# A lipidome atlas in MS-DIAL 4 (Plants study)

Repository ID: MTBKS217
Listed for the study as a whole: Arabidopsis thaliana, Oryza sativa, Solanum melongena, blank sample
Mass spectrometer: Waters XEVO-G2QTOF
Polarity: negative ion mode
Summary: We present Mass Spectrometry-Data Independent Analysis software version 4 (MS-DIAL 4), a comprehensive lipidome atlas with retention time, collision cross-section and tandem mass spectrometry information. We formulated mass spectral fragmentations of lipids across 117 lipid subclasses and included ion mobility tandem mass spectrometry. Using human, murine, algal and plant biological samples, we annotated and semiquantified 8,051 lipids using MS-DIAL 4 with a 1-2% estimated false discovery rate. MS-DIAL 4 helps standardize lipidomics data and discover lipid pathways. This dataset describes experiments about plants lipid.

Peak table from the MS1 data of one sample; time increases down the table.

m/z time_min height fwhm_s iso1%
320.716 3.26 2.8e2 4 -
799.473 3.29 6.9e2 6 -
905.470 3.29 6.8e2 8 -
634.440 3.29 5.0e2 7 -
136.053 3.29 3.2e2 5 -
324.714 3.29 3.1e2 6 -
860.579 3.32 5.5e2 8 -
928.599 3.34 3.6e2 3 -
123.057 3.36 5.6e2 4 -
637.423 3.37 3.6e2 8 -
826.553 3.37 3.1e2 4 -
735.496 3.37 2.6e2 2 -
636.411 3.37 7.0e2 6 -
412.196 3.37 6.5e2 4 -
259.816 3.37 3.1e2 3 -
255.824 3.39 6.5e2 4 -
257.823 3.39 6.0e2 3 -
159.977 3.39 5.0e2 21 -
772.522 3.39 4.0e2 5 -
199.808 3.39 3.8e2 5 -
867.503 3.39 3.6e2 4 -
142.884 3.39 3.3e2 11 -
857.478 3.39 3.2e2 8 73
101.933 3.39 7.1e2 14 -
739.462 3.39 6.2e2 4 -
200.860 3.39 4.3e2 3 -
868.516 3.39 4.1e2 6 -
384.201 3.39 2.9e2 3 -
824.551 3.40 6.5e2 4 -
160.844 3.40 2.9e2 5 -
1019.613 3.41 5.4e2 3 35
1189.834 3.41 3.8e2 4 -
226.902 3.43 2.7e2 8 -
997.560 3.45 5.6e2 6 -
624.455 3.45 4.8e2 5 -
993.600 3.45 4.1e2 6 -
899.460 3.45 3.4e2 5 -
127.052 3.45 2.9e2 9 -
1188.847 3.45 2.6e2 6 -
923.487 3.47 3.6e2 4 -
888.602 3.48 4.4e2 7 -
805.495 3.48 4.1e2 7 -
791.480 3.48 2.6e2 3 -
889.591 3.49 3.2e2 6 -
835.520 3.49 2.7e2 5 -
905.606 3.50 4.3e2 7 -
818.525 3.50 4.3e2 3 -
669.457 3.51 3.4e2 8 -
221.846 3.51 3.0e2 3 -
219.845 3.51 5.4e2 6 -
695.473 3.51 4.1e2 1 -
110.037 3.51 2.8e2 17 -
142.882 3.51 2.7e2 8 -
134.037 3.52 3.8e2 7 -
862.590 3.53 3.0e2 7 -
837.488 3.55 2.7e2 10 -
885.348 3.61 6.9e2 5 -
661.463 3.61 4.8e2 9 -
1585.973 3.61 3.5e2 10 -
231.932 3.61 3.4e2 21 -
738.499 3.65 6.4e2 7 -
887.370 3.67 5.3e2 6 -
144.922 3.67 3.9e2 9 -
159.976 3.67 3.1e2 5 -
884.413 3.68 5.9e2 7 -
798.525 3.70 6.0e2 7 -
770.501 3.70 5.0e2 10 -
123.055 3.70 4.7e2 6 -
863.379 3.70 2.5e2 9 -
757.486 3.72 4.8e2 13 -
137.013 3.74 3.2e2 9 -
136.053 3.74 2.9e2 9 -
1523.034 3.77 5.6e2 12 -
816.525 3.80 4.2e2 7 -
889.531 3.80 2.9e2 19 -
144.882 3.83 4.3e2 31 -
671.469 3.86 7.0e2 12 -
1492.016 3.86 6.5e2 16 -
445.367 3.90 4.7e2 8 -
771.523 4.00 5.9e2 8 -
688.493 4.03 5.6e2 13 -
776.553 4.07 4.6e2 21 -
1434.014 4.07 3.0e2 12 -
322.718 4.07 2.5e2 24 -
831.540 4.10 3.6e2 7 -
485.282 4.10 3.5e2 5 -
187.941 4.11 6.0e2 10 -
700.499 4.11 3.6e2 4 -
820.557 4.13 4.6e2 12 -
916.534 4.16 3.8e2 4 -
1110.711 4.16 2.6e2 3 -
776.542 4.17 6.4e2 7 -
831.594 4.20 4.4e2 6 -
1457.066 4.20 2.9e2 5 -
865.544 4.20 2.7e2 7 -
950.491 4.23 5.4e2 7 -
485.281 4.23 4.5e2 10 -
782.505 4.23 3.4e2 9 -
941.599 4.27 5.4e2 8 -
847.565 4.28 6.5e2 8 -
